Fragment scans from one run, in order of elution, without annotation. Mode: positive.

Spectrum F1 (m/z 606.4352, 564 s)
mass, Relative
189.127, 15.3
217.123, 30.7
235.133, 33.2
258.146, 49.3
259.154, 19.5
276.159, 100.0
283.254, 19.4
294.167, 15.7
322.167, 31.0
323.166, 21.4
336.176, 24.5
364.179, 35.7
382.200, 17.7
434.287, 31.2
435.295, 29.6
494.309, 36.7
548.262, 24.0
606.439, 57.7

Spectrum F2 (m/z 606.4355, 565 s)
mass, Relative
177.086, 10.7
217.130, 19.6
230.087, 12.1
235.135, 15.5
236.136, 19.0
258.151, 26.2
276.160, 100.0
322.166, 36.4
323.173, 19.6
336.186, 49.0
382.181, 22.9
382.209, 10.4
434.288, 31.8
494.303, 17.8
547.264, 20.4
591.264, 11.9
604.486, 14.0
606.443, 27.4

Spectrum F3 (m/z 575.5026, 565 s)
mass, Relative
177.160, 12.6
223.130, 12.8
227.186, 13.4
230.888, 12.5
234.229, 19.2
236.168, 14.2
247.106, 19.2
251.128, 19.3
255.126, 20.6
266.114, 12.2
309.220, 13.9
313.309, 13.6
378.324, 13.0
382.271, 11.5
461.297, 47.9
573.428, 100.0
573.727, 12.3
575.504, 49.0

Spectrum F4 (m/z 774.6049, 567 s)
mass, Relative
184.074, 100.0
195.002, 11.7
259.241, 11.5
277.142, 8.0
294.282, 11.6
300.290, 11.6
335.257, 11.1
575.496, 18.4
576.514, 14.9
595.555, 9.1
597.524, 9.3
601.526, 10.8
613.526, 8.5
693.989, 9.4
713.517, 8.3
740.443, 8.1
771.513, 15.1
772.573, 14.7

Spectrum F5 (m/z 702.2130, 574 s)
mass, Relative
223.064, 28.2
225.044, 17.7
281.049, 22.9
285.010, 24.4
299.061, 63.3
300.066, 11.7
301.058, 11.1
341.018, 28.7
355.069, 100.0
356.069, 26.7
357.067, 23.8
359.029, 54.2
360.028, 12.3
361.027, 11.8
371.100, 17.2
373.075, 9.9
429.088, 11.6
430.087, 11.4

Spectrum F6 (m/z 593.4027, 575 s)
mass, Relative
213.078, 21.0
248.949, 9.7
313.270, 9.4
401.164, 12.1
460.233, 10.9
479.253, 12.2
481.279, 30.9
482.286, 24.8
483.286, 10.0
528.035, 9.2
531.350, 16.3
533.247, 27.4
533.383, 19.8
548.610, 10.1
591.275, 11.1
591.388, 54.8
591.444, 10.4
593.410, 100.0

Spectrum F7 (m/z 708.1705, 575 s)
mass, Relative
223.066, 11.4
224.067, 12.7
225.059, 8.4
262.247, 8.4
286.013, 12.0
288.009, 8.2
299.065, 14.7
300.058, 13.9
301.057, 18.4
355.066, 15.6
356.070, 16.0
357.071, 29.3
358.066, 26.5
360.028, 10.7
361.026, 10.7
362.033, 18.6
431.086, 8.7
708.169, 100.0

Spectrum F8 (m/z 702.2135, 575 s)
mass, Relative
223.064, 30.5
225.045, 27.5
267.003, 8.0
281.049, 14.1
285.009, 24.6
299.061, 60.6
301.059, 6.9
341.019, 15.3
342.016, 8.0
355.070, 100.0
356.071, 42.5
357.067, 17.7
359.029, 37.5
360.030, 17.8
361.023, 9.5
371.102, 8.5
429.088, 15.7
430.086, 10.3

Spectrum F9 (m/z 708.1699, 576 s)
mass, Relative
213.160, 15.3
225.038, 14.7
277.218, 18.9
301.059, 22.5
307.247, 11.0
310.902, 13.6
341.105, 10.6
343.017, 14.2
356.069, 27.7
358.072, 14.9
359.033, 11.3
359.069, 16.3
360.241, 11.1
423.366, 11.5
563.505, 13.0
590.519, 16.6
692.651, 19.3
708.174, 100.0

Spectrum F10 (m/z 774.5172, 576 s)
mass, Relative
184.073, 84.1
195.002, 14.9
201.163, 5.9
261.218, 6.5
334.169, 9.0
335.173, 5.9
352.157, 6.5
435.143, 6.5
473.327, 6.5
575.513, 20.9
576.522, 6.0
601.519, 17.2
693.985, 18.3
696.492, 6.7
714.481, 15.1
715.491, 6.3
772.508, 22.2
774.516, 100.0

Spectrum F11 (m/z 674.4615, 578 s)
mass, Relative
221.113, 19.9
224.100, 21.3
255.211, 25.7
258.232, 21.3
294.132, 26.5
312.138, 31.0
323.198, 25.0
335.216, 65.5
336.231, 23.2
347.171, 20.1
365.208, 18.9
411.363, 29.8
477.308, 24.6
575.513, 100.0
576.509, 38.2
671.514, 19.5
671.631, 21.4
674.457, 81.3

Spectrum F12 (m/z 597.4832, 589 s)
mass, Relative
187.076, 7.4
190.124, 17.8
191.114, 7.5
192.137, 14.0
193.141, 6.9
220.102, 6.8
221.041, 7.0
223.167, 6.5
262.105, 11.5
264.124, 100.0
265.133, 18.6
282.129, 15.8
283.135, 6.7
319.307, 9.0
395.293, 6.8
549.432, 8.1
594.284, 7.6
595.456, 11.5

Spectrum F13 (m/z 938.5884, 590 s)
mass, Relative
195.000, 40.0
211.170, 16.7
237.077, 20.7
335.256, 19.6
336.258, 23.4
406.353, 17.6
575.510, 16.3
656.273, 25.5
681.328, 16.8
769.503, 33.6
849.356, 16.5
860.550, 17.7
902.545, 17.7
903.543, 22.7
934.583, 87.1
935.585, 56.0
936.574, 53.2
938.583, 100.0

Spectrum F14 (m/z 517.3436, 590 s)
mass, Relative
191.181, 7.2
209.016, 7.3
223.090, 8.3
241.109, 7.0
245.155, 8.9
251.048, 50.9
252.051, 18.8
307.110, 74.7
308.107, 7.7
310.308, 6.1
363.173, 100.0
364.174, 31.6
382.250, 9.0
407.241, 19.8
469.333, 8.3
498.426, 7.3
514.424, 8.4
515.374, 6.2

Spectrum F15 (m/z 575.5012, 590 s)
mass, Relative
191.187, 8.6
227.107, 8.1
231.206, 8.6
251.049, 17.1
252.060, 8.8
252.902, 10.3
270.105, 10.7
274.994, 14.4
307.110, 32.4
313.267, 8.8
363.175, 100.0
381.184, 11.0
383.328, 9.1
419.244, 20.0
441.353, 8.2
556.476, 7.8
556.546, 8.2
573.518, 10.7

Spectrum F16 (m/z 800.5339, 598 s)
mass, Relative
261.221, 2.1
293.094, 3.9
309.097, 2.3
311.117, 2.3
335.261, 2.3
337.276, 6.0
445.209, 2.1
519.291, 18.3
520.303, 6.4
521.310, 22.4
522.309, 5.2
533.266, 2.7
592.264, 2.3
593.285, 2.2
742.547, 2.0
796.639, 2.0
798.633, 2.2
800.535, 100.0

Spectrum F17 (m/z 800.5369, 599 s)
mass, Relative
241.202, 1.9
247.092, 1.8
293.094, 3.6
309.086, 1.8
338.264, 2.1
519.290, 18.2
520.299, 10.6
521.312, 16.1
522.316, 3.3
533.245, 2.4
543.473, 2.1
592.263, 4.3
593.277, 3.4
599.488, 2.4
619.459, 2.0
620.476, 1.9
722.625, 2.1
800.536, 100.0

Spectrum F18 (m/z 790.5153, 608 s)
mass, Relative
184.073, 7.6
191.110, 6.0
233.233, 7.5
303.259, 4.9
313.275, 5.2
351.217, 5.3
364.290, 5.0
489.085, 5.1
511.290, 12.6
512.289, 8.7
513.287, 5.3
533.281, 7.6
534.273, 8.6
613.483, 7.5
722.672, 8.4
727.513, 6.2
787.539, 6.9
790.515, 100.0

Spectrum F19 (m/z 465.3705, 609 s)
mass, Relative
181.088, 10.2
195.109, 6.7
216.184, 9.7
225.040, 7.0
226.044, 5.7
253.132, 8.7
262.915, 9.4
283.029, 11.5
294.291, 7.7
299.063, 5.0
403.393, 6.3
426.447, 4.9
430.107, 6.5
449.390, 8.5
462.329, 5.5
465.369, 100.0

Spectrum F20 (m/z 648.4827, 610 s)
mass, Relative
190.121, 31.9
217.129, 15.6
226.119, 21.7
243.080, 13.3
244.139, 19.9
245.116, 24.6
286.145, 75.9
287.148, 13.1
304.155, 30.1
305.165, 26.3
322.164, 18.5
360.233, 28.5
378.229, 100.0
388.284, 13.6
406.223, 58.4
434.294, 35.6
490.359, 16.5
588.517, 16.9

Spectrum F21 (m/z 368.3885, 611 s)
mass, Relative
211.051, 1.7
224.076, 2.3
238.249, 3.9
256.263, 5.2
266.995, 2.1
270.177, 2.6
285.014, 4.5
312.325, 17.5
313.336, 4.3
366.378, 5.7
368.391, 100.0

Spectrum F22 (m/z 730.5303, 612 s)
mass, Relative
194.996, 8.6
195.105, 6.8
197.024, 5.9
239.091, 24.4
255.082, 6.3
257.092, 5.7
279.183, 6.7
342.229, 6.3
356.073, 5.8
369.223, 7.1
589.516, 20.3
590.518, 15.9
616.427, 6.6
618.395, 11.3
667.534, 8.2
673.516, 6.1
728.497, 10.9
730.524, 100.0

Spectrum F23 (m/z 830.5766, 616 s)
mass, Relative
184.077, 8.3
192.171, 5.7
202.027, 4.2
264.265, 5.1
332.158, 6.1
334.169, 11.7
341.226, 5.8
475.368, 4.4
550.229, 4.1
599.503, 5.4
718.454, 4.3
768.555, 9.2
770.559, 21.4
771.543, 6.1
773.516, 4.2
828.549, 15.6
828.606, 6.6
830.575, 100.0

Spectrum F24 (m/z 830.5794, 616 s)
mass, Relative
184.070, 7.4
288.158, 5.7
295.116, 14.8
297.130, 10.3
306.171, 5.7
334.171, 10.3
335.171, 4.9
410.370, 5.4
447.303, 5.1
573.475, 4.6
768.538, 5.7
770.572, 10.2
771.538, 7.6
772.554, 5.1
775.531, 7.0
826.585, 4.7
828.572, 17.3
830.572, 100.0

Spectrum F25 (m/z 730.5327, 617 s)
mass, Relative
184.077, 16.2
212.096, 14.3
237.079, 12.5
239.093, 100.0
240.096, 11.1
257.099, 17.6
259.109, 10.2
294.136, 47.9
312.145, 12.3
313.149, 10.2
391.280, 42.4
392.289, 20.0
477.314, 19.1
589.524, 29.8
590.528, 10.9
591.529, 19.6
728.508, 21.0
730.523, 67.2

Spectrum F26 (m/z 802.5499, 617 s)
mass, Relative
185.130, 3.1
271.097, 3.2
327.328, 3.6
339.275, 7.4
345.228, 3.7
389.242, 3.4
510.211, 3.4
521.304, 32.3
522.313, 25.1
523.319, 5.3
575.501, 5.0
603.510, 3.4
619.455, 5.1
620.471, 6.0
743.456, 3.5
744.461, 4.1
800.511, 4.8
802.550, 100.0

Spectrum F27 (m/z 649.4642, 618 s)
mass, Relative
199.109, 3.1
213.072, 8.5
214.079, 3.2
291.166, 3.8
347.309, 3.3
360.210, 2.8
364.350, 5.2
399.266, 3.1
423.349, 3.3
427.219, 2.9
535.319, 11.6
537.333, 26.2
538.338, 9.0
589.453, 8.8
590.458, 5.7
646.673, 3.0
647.444, 23.6
649.466, 100.0

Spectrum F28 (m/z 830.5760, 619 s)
mass, Relative
261.165, 1.9
288.158, 2.5
297.134, 2.4
306.170, 2.0
334.172, 5.4
335.166, 4.8
352.176, 8.7
353.184, 2.6
354.190, 2.1
575.508, 3.1
711.541, 1.8
755.510, 2.4
756.499, 2.8
770.555, 14.8
771.562, 7.0
775.539, 2.8
828.569, 4.9
830.579, 100.0

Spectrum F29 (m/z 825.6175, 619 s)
mass, Relative
243.135, 7.2
260.165, 10.2
270.150, 7.8
288.158, 10.3
306.173, 16.2
316.156, 31.2
332.163, 8.2
334.163, 100.0
335.170, 18.1
352.177, 75.7
353.180, 13.0
392.178, 7.0
473.312, 7.3
509.273, 7.4
530.367, 11.8
622.409, 7.0
755.504, 10.2
770.553, 7.3

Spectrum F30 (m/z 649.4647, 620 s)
mass, Relative
195.063, 4.7
196.072, 4.2
204.079, 4.0
213.073, 13.0
214.076, 4.9
294.134, 6.4
365.194, 5.4
379.238, 5.2
409.227, 3.5
477.319, 8.5
535.326, 10.6
537.338, 26.7
587.436, 3.0
589.439, 18.5
590.450, 7.7
633.781, 3.3
647.445, 26.6
649.466, 100.0

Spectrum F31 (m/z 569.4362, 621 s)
mass, Relative
188.974, 13.6
213.071, 13.4
220.178, 21.1
223.079, 12.9
282.277, 14.0
300.302, 12.3
305.195, 14.0
307.204, 41.6
311.333, 14.7
363.265, 92.8
364.273, 30.6
395.483, 19.5
425.362, 13.1
438.358, 13.2
522.873, 10.8
536.453, 16.9
550.570, 10.8
569.436, 100.0

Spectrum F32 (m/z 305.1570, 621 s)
mass, Relative
222.860, 9.7
257.891, 11.9
305.155, 100.0

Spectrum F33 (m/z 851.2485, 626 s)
mass, Relative
223.063, 16.0
225.041, 7.7
285.012, 12.0
297.081, 7.2
299.062, 29.5
341.016, 9.9
355.069, 100.0
356.071, 28.4
357.068, 17.2
358.070, 10.1
359.031, 23.5
361.022, 9.9
371.103, 11.6
372.103, 7.7
373.079, 7.6
429.087, 14.5
808.002, 49.1
808.999, 9.4

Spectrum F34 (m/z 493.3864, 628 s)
mass, Relative
197.129, 4.3
225.051, 6.6
233.089, 6.9
234.136, 5.5
269.140, 32.2
273.121, 5.7
347.116, 5.5
364.178, 5.6
381.260, 100.0
382.261, 12.6
383.264, 7.3
409.790, 4.2
411.096, 5.7
431.310, 4.1
441.820, 4.9
490.309, 6.8
490.439, 5.5
493.389, 70.0

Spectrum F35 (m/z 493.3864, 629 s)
mass, Relative
269.129, 12.4
289.786, 12.5
363.163, 9.6
380.793, 5.9
381.260, 100.0
382.269, 7.0
382.298, 8.5
490.298, 6.0
491.292, 8.1
493.386, 71.5

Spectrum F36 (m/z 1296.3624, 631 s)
mass, Relative
239.093, 12.4
285.011, 13.2
299.062, 28.5
355.070, 100.0
356.071, 26.7
357.069, 21.4
359.032, 22.2
371.099, 87.7
372.100, 29.5
373.089, 14.3
374.094, 11.8
429.088, 63.5
430.090, 22.4
445.123, 35.9
446.127, 11.7
447.115, 17.3
503.104, 18.0
504.111, 12.2

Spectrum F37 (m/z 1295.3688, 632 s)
mass, Relative
239.093, 11.5
299.066, 24.0
355.068, 100.0
356.070, 48.9
357.071, 21.3
359.027, 26.1
371.102, 60.2
372.106, 26.1
373.080, 12.3
415.038, 11.2
429.087, 46.5
430.092, 22.5
431.086, 11.4
445.121, 33.2
446.123, 31.1
447.119, 12.6
503.113, 10.7
519.142, 10.4

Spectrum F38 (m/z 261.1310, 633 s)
mass, Relative
168.067, 10.1
184.097, 8.4
200.104, 5.5
235.095, 6.6
236.990, 7.9
261.130, 100.0

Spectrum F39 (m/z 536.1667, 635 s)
mass, Relative
223.064, 11.0
224.069, 9.0
225.045, 12.2
239.097, 12.2
266.994, 14.6
281.048, 28.2
282.049, 12.5
282.280, 21.5
299.062, 100.0
300.061, 22.9
301.066, 18.8
326.968, 18.6
327.962, 9.3
341.018, 8.8
344.989, 9.5
345.983, 8.6
359.023, 16.3
415.030, 13.8

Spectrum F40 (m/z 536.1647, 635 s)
mass, Relative
223.074, 23.4
239.091, 19.4
281.053, 26.5
282.050, 22.2
282.278, 63.2
283.039, 20.6
283.282, 22.2
299.061, 100.0
300.062, 20.6
326.966, 31.5
341.027, 10.9
343.008, 18.8
344.980, 63.2
345.983, 18.5
355.067, 12.3
359.028, 14.4
361.038, 12.1
534.497, 15.8

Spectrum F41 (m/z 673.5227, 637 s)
mass, Relative
177.086, 86.5
185.132, 17.5
193.120, 74.3
194.119, 22.8
245.223, 14.4
265.177, 91.4
289.226, 17.8
337.236, 100.0
338.243, 36.8
340.244, 14.2
353.260, 21.4
425.323, 12.7
497.379, 27.9
576.494, 16.8
592.499, 14.0
670.482, 19.0
670.618, 14.0
671.541, 18.2

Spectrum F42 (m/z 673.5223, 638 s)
mass, Relative
177.089, 82.2
191.108, 7.5
193.119, 42.1
229.138, 6.0
264.266, 13.6
265.177, 66.0
337.234, 100.0
338.235, 18.5
339.244, 8.8
343.065, 6.3
412.382, 9.9
425.315, 6.2
451.734, 7.1
497.377, 9.9
573.495, 7.7
670.529, 6.1
671.445, 6.2
671.507, 9.0

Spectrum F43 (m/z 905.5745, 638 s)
mass, Relative
289.991, 3.3
538.260, 4.3
567.260, 10.4
568.271, 7.7
593.238, 5.2
624.250, 4.8
625.278, 12.6
626.279, 27.1
627.283, 45.1
628.285, 15.3
629.284, 4.9
887.547, 3.3
901.623, 3.9
902.104, 8.9
902.562, 4.8
902.604, 4.9
903.582, 9.9
905.577, 100.0

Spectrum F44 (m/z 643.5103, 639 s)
mass, Relative
177.089, 80.7
183.058, 10.5
193.119, 63.3
205.191, 9.1
213.081, 13.0
337.234, 100.0
338.238, 30.8
339.233, 11.3
353.266, 15.7
363.186, 12.8
410.295, 11.7
442.991, 9.8
497.378, 46.2
498.379, 22.9
571.525, 9.9
593.957, 12.4
640.589, 12.5
640.915, 12.0

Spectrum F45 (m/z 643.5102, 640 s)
mass, Relative
177.088, 100.0
189.095, 7.8
193.120, 72.0
253.139, 6.4
287.273, 6.0
334.956, 9.6
337.233, 61.8
338.241, 24.6
351.257, 13.0
362.284, 6.8
425.397, 6.5
471.206, 6.2
497.382, 18.2
498.383, 13.3
581.273, 7.1
610.432, 11.0
619.987, 5.9
640.910, 11.9

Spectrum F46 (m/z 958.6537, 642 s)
mass, Relative
217.094, 4.9
322.080, 5.0
351.146, 6.1
406.188, 11.7
407.195, 11.2
451.357, 4.9
505.354, 5.5
582.354, 5.4
791.484, 7.0
792.511, 7.4
804.590, 6.0
880.637, 8.0
901.746, 5.8
954.647, 4.8
956.621, 8.2
956.668, 10.4
956.764, 11.7
958.655, 100.0

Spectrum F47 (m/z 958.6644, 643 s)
mass, Relative
249.069, 4.4
376.104, 5.2
388.184, 5.9
406.185, 13.5
407.198, 8.9
500.979, 5.6
533.246, 4.4
565.233, 7.4
589.174, 4.6
651.193, 5.6
729.298, 4.8
732.429, 5.2
793.582, 4.6
838.627, 4.6
897.620, 5.1
954.731, 5.3
956.658, 9.0
958.663, 100.0

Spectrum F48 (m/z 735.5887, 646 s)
mass, Relative
175.151, 14.1
275.164, 13.2
279.129, 15.9
351.272, 13.8
363.267, 15.9
391.259, 100.0
392.257, 43.0
393.263, 14.9
409.271, 31.9
521.387, 57.5
577.445, 13.3
623.460, 21.1
651.528, 13.8
732.419, 19.5
732.735, 15.6
733.425, 26.7
733.582, 12.7
735.589, 46.8

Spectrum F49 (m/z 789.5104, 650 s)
mass, Relative
223.063, 8.4
238.076, 9.5
300.063, 7.6
305.208, 7.5
313.268, 6.8
314.283, 11.8
333.223, 6.9
355.073, 19.7
464.348, 6.7
533.270, 30.7
534.268, 30.5
534.962, 8.1
575.504, 13.1
578.526, 11.1
771.669, 7.3
786.567, 7.3
787.598, 10.5
789.507, 100.0

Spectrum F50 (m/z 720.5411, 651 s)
mass, Relative
207.123, 6.4
210.996, 7.3
234.147, 6.7
278.132, 10.8
293.221, 7.4
324.147, 8.2
325.272, 9.0
390.266, 14.2
496.295, 14.2
497.291, 16.5
548.384, 9.5
549.393, 12.0
551.496, 6.5
599.500, 7.5
608.412, 58.7
609.416, 12.3
718.584, 14.3
720.543, 100.0

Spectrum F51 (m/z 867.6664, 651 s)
mass, Relative
290.178, 23.1
316.153, 12.5
316.182, 8.8
324.114, 13.7
334.164, 10.1
344.147, 16.3
360.142, 25.1
362.159, 100.0
363.164, 34.7
378.149, 8.8
380.174, 84.4
381.175, 22.4
436.233, 32.2
437.234, 8.8
446.287, 13.7
593.280, 17.4
594.348, 8.6
702.574, 8.8

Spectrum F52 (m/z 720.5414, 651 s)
mass, Relative
245.224, 13.4
308.198, 9.6
323.121, 10.9
391.276, 9.4
398.384, 14.9
461.210, 12.7
496.292, 49.9
497.286, 13.8
548.424, 12.1
551.514, 10.9
564.434, 10.3
601.480, 10.7
608.418, 92.3
609.422, 31.0
702.644, 10.3
717.449, 11.7
718.560, 15.2
720.538, 100.0

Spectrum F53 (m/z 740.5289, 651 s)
mass, Relative
189.080, 13.8
196.008, 13.0
199.974, 13.1
221.228, 12.3
263.233, 12.0
307.261, 12.6
349.099, 14.1
432.352, 12.3
438.305, 14.9
444.261, 13.9
465.355, 14.7
549.485, 44.0
550.494, 12.0
551.498, 100.0
553.525, 16.8
599.501, 83.6
600.507, 39.6
740.539, 13.3

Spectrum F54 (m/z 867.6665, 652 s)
mass, Relative
290.181, 6.0
316.158, 12.3
323.112, 8.1
334.169, 13.4
344.149, 9.9
360.146, 20.4
362.159, 100.0
363.168, 27.1
380.171, 36.4
381.174, 4.9
418.228, 5.0
436.235, 8.5
447.337, 5.6
535.510, 4.9
589.218, 6.4
592.273, 8.5
593.274, 16.6
594.274, 5.4

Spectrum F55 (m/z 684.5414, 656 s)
mass, Relative
179.031, 11.5
195.069, 8.0
221.044, 34.0
239.054, 100.0
241.066, 16.5
259.092, 5.4
280.260, 6.7
285.252, 5.1
295.116, 11.5
295.217, 5.4
299.337, 5.8
312.206, 6.2
312.277, 4.8
313.130, 5.7
400.300, 6.1
405.355, 9.4
456.399, 5.0
664.461, 5.5

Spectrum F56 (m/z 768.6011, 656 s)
mass, Relative
195.004, 100.0
198.983, 15.2
210.077, 15.0
278.137, 50.1
279.144, 18.9
294.136, 16.7
322.129, 65.6
350.196, 15.2
378.208, 17.5
424.263, 34.5
425.273, 28.4
453.336, 15.1
480.329, 36.6
511.294, 17.8
575.505, 78.4
576.506, 65.9
577.519, 39.2
582.473, 15.6

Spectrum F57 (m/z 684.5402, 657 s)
mass, Relative
175.038, 9.2
193.049, 14.9
197.079, 15.6
221.045, 84.9
223.064, 12.6
239.054, 100.0
240.057, 16.9
241.069, 39.5
251.041, 8.5
262.251, 8.6
297.131, 9.0
359.026, 17.6
360.035, 8.6
491.450, 8.0
648.623, 9.0
665.572, 8.6
666.631, 8.9
681.629, 8.0

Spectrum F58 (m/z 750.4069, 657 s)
mass, Relative
199.145, 6.8
233.141, 10.2
300.127, 8.7
325.273, 6.9
366.259, 8.8
468.391, 7.3
491.316, 6.9
563.514, 7.5
575.504, 25.9
576.501, 22.9
577.510, 15.9
666.471, 6.8
709.382, 100.0
710.379, 52.7
710.440, 13.2
711.383, 66.5
712.382, 13.7
748.644, 16.4

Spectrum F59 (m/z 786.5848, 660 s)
mass, Relative
184.070, 6.2
190.108, 4.5
202.103, 3.0
255.132, 3.5
281.105, 3.2
295.124, 3.6
298.105, 3.3
319.134, 3.5
399.173, 3.4
437.360, 3.6
576.507, 5.8
674.459, 11.3
729.565, 3.1
732.501, 3.0
768.635, 3.1
784.492, 3.7
784.576, 20.1
786.585, 100.0

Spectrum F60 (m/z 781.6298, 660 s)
mass, Relative
184.074, 84.2
235.161, 11.9
241.066, 11.5
244.135, 26.4
245.140, 16.2
246.149, 46.1
248.164, 11.8
290.141, 100.0
308.144, 12.0
318.136, 26.8
336.148, 51.6
337.147, 11.8
358.079, 12.6
392.211, 16.4
393.198, 13.0
427.343, 11.2
693.991, 19.5
778.589, 19.7

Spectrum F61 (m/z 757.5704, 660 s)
mass, Relative
184.076, 7.2
186.134, 4.4
188.953, 4.6
195.008, 6.3
237.129, 3.1
257.221, 3.4
289.182, 3.7
306.215, 3.4
327.173, 3.6
338.333, 3.4
376.261, 3.6
538.351, 3.3
645.445, 7.9
646.453, 10.7
697.550, 3.0
754.526, 3.9
755.625, 3.5
757.571, 100.0

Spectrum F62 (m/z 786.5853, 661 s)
mass, Relative
184.079, 4.6
198.978, 3.7
234.203, 2.3
261.093, 2.3
281.107, 5.9
291.149, 4.4
337.146, 3.9
352.213, 2.4
353.161, 2.3
370.386, 2.4
480.359, 2.4
560.319, 2.3
575.502, 3.1
674.446, 2.7
675.465, 6.1
784.190, 2.4
784.573, 20.8
786.583, 100.0

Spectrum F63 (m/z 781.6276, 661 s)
mass, Relative
184.074, 59.6
216.991, 15.1
244.138, 15.1
245.136, 20.6
246.153, 32.9
264.168, 12.8
272.136, 13.5
274.138, 13.3
287.009, 12.5
290.139, 41.6
318.136, 17.9
336.146, 100.0
337.142, 24.2
355.071, 16.6
392.210, 16.4
721.478, 15.2
722.469, 22.0
775.498, 13.1

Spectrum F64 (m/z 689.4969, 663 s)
mass, Relative
189.157, 2.5
197.089, 4.7
200.105, 3.0
221.043, 3.4
223.069, 2.6
233.189, 2.9
239.239, 2.6
241.069, 4.2
344.276, 3.5
353.129, 2.7
466.247, 2.7
488.433, 2.6
521.357, 2.8
575.502, 5.2
577.371, 16.7
578.378, 7.1
579.365, 5.0
689.494, 100.0

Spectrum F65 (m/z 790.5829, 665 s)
mass, Relative
198.973, 6.7
211.148, 8.3
295.113, 7.4
366.230, 7.3
375.310, 8.3
377.209, 7.5
380.211, 7.0
449.202, 6.9
576.505, 9.6
598.204, 6.9
678.446, 7.5
731.551, 7.8
736.632, 8.4
787.571, 21.7
787.622, 21.6
788.562, 7.5
788.653, 7.8
790.577, 100.0

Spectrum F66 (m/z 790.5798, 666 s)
mass, Relative
198.979, 9.4
206.139, 12.1
215.187, 8.7
233.174, 8.3
271.233, 10.0
339.140, 8.4
355.067, 11.1
495.383, 10.3
523.248, 14.4
545.386, 8.1
575.527, 8.3
576.516, 11.1
670.958, 11.1
730.592, 10.3
786.588, 11.5
787.585, 22.0
788.627, 12.5
790.572, 100.0

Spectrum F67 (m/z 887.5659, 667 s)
mass, Relative
235.204, 6.1
449.332, 5.6
508.321, 5.4
533.250, 28.8
534.258, 13.4
592.273, 10.9
593.274, 100.0
594.277, 34.5
609.265, 5.4
821.635, 6.5
837.530, 6.4
869.545, 14.6
871.572, 7.0
884.540, 9.1
885.551, 28.3
885.673, 15.3
885.753, 6.4
887.557, 83.9

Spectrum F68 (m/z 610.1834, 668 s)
mass, Relative
221.084, 13.6
222.088, 9.2
239.095, 50.7
240.098, 9.0
267.002, 22.0
281.051, 18.6
285.010, 50.9
286.016, 18.0
299.062, 18.9
300.062, 9.7
303.019, 13.8
344.978, 10.9
355.069, 100.0
356.073, 19.7
357.067, 19.3
400.984, 25.4
415.035, 17.0
418.998, 19.3

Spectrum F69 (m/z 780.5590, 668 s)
mass, Relative
184.073, 91.6
198.102, 21.8
203.064, 23.3
211.153, 31.8
216.139, 18.7
243.086, 21.5
316.240, 20.3
358.069, 19.0
361.032, 28.2
371.163, 22.1
431.094, 20.5
475.250, 21.0
577.523, 22.8
597.487, 45.7
637.517, 21.8
694.004, 23.9
777.625, 32.8
780.567, 100.0

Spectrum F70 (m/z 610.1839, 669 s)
mass, Relative
221.084, 19.0
239.095, 37.0
267.001, 15.3
281.049, 14.3
285.010, 32.6
286.010, 13.5
287.005, 8.4
299.062, 35.5
300.062, 9.0
303.018, 8.8
344.977, 7.6
355.070, 100.0
356.070, 32.6
357.070, 12.8
400.984, 18.8
415.035, 8.7
418.998, 15.8
420.997, 7.3

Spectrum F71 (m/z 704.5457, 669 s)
mass, Relative
190.122, 38.7
245.121, 18.0
281.137, 17.1
286.143, 67.8
299.060, 18.2
304.157, 30.7
322.168, 100.0
323.177, 17.6
350.165, 40.8
351.161, 31.9
352.173, 23.9
434.285, 68.0
435.297, 37.9
462.277, 56.2
480.302, 17.6
546.430, 24.4
645.508, 16.0
704.555, 47.4

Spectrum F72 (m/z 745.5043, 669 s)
mass, Relative
191.103, 13.9
195.005, 100.0
206.091, 15.3
433.307, 19.3
497.461, 13.4
551.496, 40.9
552.511, 24.3
575.498, 27.5
591.534, 13.9
639.503, 13.9
699.503, 13.8
729.549, 16.3
741.507, 13.9
742.594, 15.6
743.500, 22.1
743.543, 24.8
743.658, 16.4
745.496, 18.5

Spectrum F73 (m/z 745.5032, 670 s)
mass, Relative
195.003, 100.0
210.220, 13.6
218.074, 14.6
263.088, 9.9
263.232, 14.2
311.002, 10.6
311.116, 12.1
549.490, 17.5
550.494, 18.5
551.500, 35.6
552.511, 15.9
553.517, 10.9
573.492, 17.7
575.505, 46.5
688.213, 11.6
727.453, 15.4
743.488, 22.7
743.590, 46.1

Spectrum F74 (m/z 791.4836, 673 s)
mass, Relative
198.974, 34.2
220.032, 8.4
231.125, 7.9
253.161, 8.1
478.323, 10.0
487.331, 8.2
503.265, 7.2
515.008, 7.7
517.089, 7.2
523.239, 7.8
525.237, 10.7
529.298, 7.2
575.519, 9.1
592.455, 9.6
732.525, 10.5
736.621, 8.9
789.608, 20.5
791.487, 100.0

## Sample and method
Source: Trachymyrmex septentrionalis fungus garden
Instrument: maXis
Study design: Fungus garden samples from the ant Trachymyrmex septentrionalis were collected at several sites and extracted for untargeted LC-MS/MS. The data serve as a test set for the Network Annotation Propagation tool, with no experimental comparison.
Method: C18 reversed phase, ESI, maXis Q-TOF
Material: fungus garden
Extract: dichloromethane/methanol
Title: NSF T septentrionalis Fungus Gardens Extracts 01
